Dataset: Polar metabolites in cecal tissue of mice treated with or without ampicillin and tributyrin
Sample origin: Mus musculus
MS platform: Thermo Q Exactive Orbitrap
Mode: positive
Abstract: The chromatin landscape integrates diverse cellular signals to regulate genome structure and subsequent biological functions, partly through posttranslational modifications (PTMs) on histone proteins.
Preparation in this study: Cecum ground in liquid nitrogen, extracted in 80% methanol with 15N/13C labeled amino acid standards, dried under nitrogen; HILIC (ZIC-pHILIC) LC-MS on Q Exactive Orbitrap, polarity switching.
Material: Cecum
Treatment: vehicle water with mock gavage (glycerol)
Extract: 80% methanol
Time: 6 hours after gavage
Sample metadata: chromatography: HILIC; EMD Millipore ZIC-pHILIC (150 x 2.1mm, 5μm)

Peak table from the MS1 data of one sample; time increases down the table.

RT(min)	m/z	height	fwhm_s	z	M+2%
9.67	332.096	9.2e4	23	-	-
9.67	178.072	8.0e4	17	-	-
9.67	230.175	6.3e4	85	-	-
9.67	258.206	6.3e4	17	-	-
9.67	423.134	4.8e4	10	-	-
9.67	147.092	3.5e4	40	-	-
9.67	392.021	3.4e4	8	-	-
9.68	618.305	9.7e4	40	1	-
9.70	309.042	1.3e5	25	-	-
9.70	111.055	9.4e4	102	-	-
9.70	139.050	9.3e4	29	-	-
9.70	200.164	5.2e4	94	-	-
9.70	149.023	5.0e4	94	-	-
9.70	149.117	4.1e4	23	-	-
9.70	180.159	3.4e4	69	-	-
9.74	98.071	8.3e4	100	-	-
9.74	255.134	5.5e4	15	-	-
9.74	125.060	5.5e4	27	-	-
9.74	252.144	4.6e4	19	-	-
9.74	180.102	4.0e4	46	-	-
9.74	368.131	3.8e4	11	-	-
9.74	500.249	6.0e4	21	-	-
9.77	143.154	4.7e5	61	1	-
9.77	176.128	2.3e5	21	-	-
9.77	160.097	1.7e5	34	-	-
9.77	178.053	1.5e5	17	-	-
9.77	182.060	1.1e5	19	-	-
9.77	174.124	5.8e4	21	-	-
9.77	81.045	5.5e4	13	-	-
9.77	400.182	5.1e4	15	-	-
9.77	182.081	4.8e4	54	-	-
9.77	116.143	4.6e4	56	-	-
9.77	407.200	4.4e4	11	-	-
9.77	280.263	3.9e4	54	-	-
9.77	144.138	3.9e4	77	-	-
9.77	187.108	3.8e4	33	-	-
9.77	278.106	3.4e4	11	-	-
9.80	100.050	2.6e5	19	-	-
9.80	152.057	1.0e5	17	-	-
9.80	69.070	7.6e4	10	-	-
9.80	126.066	7.5e4	38	-	-
9.80	137.065	5.0e4	56	-	-
9.80	198.112	4.2e4	60	-	-
9.80	161.165	3.6e4	8	-	-
9.83	84.055	7.7e4	94	-	-
9.83	180.145	7.4e4	15	-	-
9.83	216.159	5.4e4	50	-	-
9.83	199.063	5.1e4	17	-	-
9.86	289.139	2.9e5	15	1	-
9.86	91.107	1.4e5	17	-	-
9.86	209.092	9.8e4	19	-	-
9.86	258.108	7.6e4	19	-	-
9.86	257.149	6.2e4	23	-	-
9.86	377.250	6.1e4	15	-	-
9.86	156.065	6.1e4	33	-	-
9.86	133.099	5.1e4	10	-	-
9.86	220.133	4.0e4	48	-	-
9.86	169.133	3.7e4	27	-	-
9.86	215.103	3.4e4	23	-	-
9.87	506.278	1.0e5	21	1	-
9.89	123.941	9.3e4	29	-	-
9.89	370.233	7.0e4	17	-	-
9.89	109.101	6.7e4	94	-	-
9.89	74.087	5.0e4	15	-	-
9.89	156.077	3.8e4	27	-	-
9.89	209.128	3.5e4	29	-	-
9.93	194.102	2.6e5	15	-	-
9.93	144.102	2.2e5	23	-	-
9.93	226.180	1.3e5	102	-	-
9.93	340.102	1.2e5	17	-	-
9.93	223.111	6.0e4	13	-	-
9.93	269.107	4.5e4	66	-	-
9.93	243.134	4.2e4	19	-	-
9.93	159.076	4.2e4	21	-	-
9.93	174.076	3.8e4	17	-	-
9.93	128.028	3.5e4	13	-	-
9.93	208.118	3.4e4	25	-	-
9.93	252.109	3.3e4	25	-	-
9.96	146.980	3.4e5	77	-	-
9.96	204.087	3.1e5	56	-	-
9.96	174.112	2.6e5	17	1	-
9.96	170.081	2.2e5	23	-	-
9.96	222.097	1.8e5	37	-	-
9.96	107.967	1.8e5	31	-	-
9.96	129.102	1.6e5	12	-	-
9.96	138.091	8.3e4	12	-	-
9.96	342.202	8.0e4	73	-	-
9.96	186.076	7.5e4	56	-	-
9.96	126.055	7.0e4	38	-	-
9.96	319.054	5.6e4	27	-	-
9.96	260.070	3.7e4	15	-	-
9.96	196.097	3.5e4	10	-	-
9.96	205.118	3.3e4	15	-	-
9.96	134.117	3.3e4	12	-	-
9.99	73.005	2.0e5	12	-	-
9.99	180.032	2.0e5	21	-	-
9.99	130.061	9.6e4	17	-	-
9.99	139.915	6.0e4	25	-	-
9.99	186.149	4.3e4	62	-	-
9.99	226.107	4.0e4	31	-	-
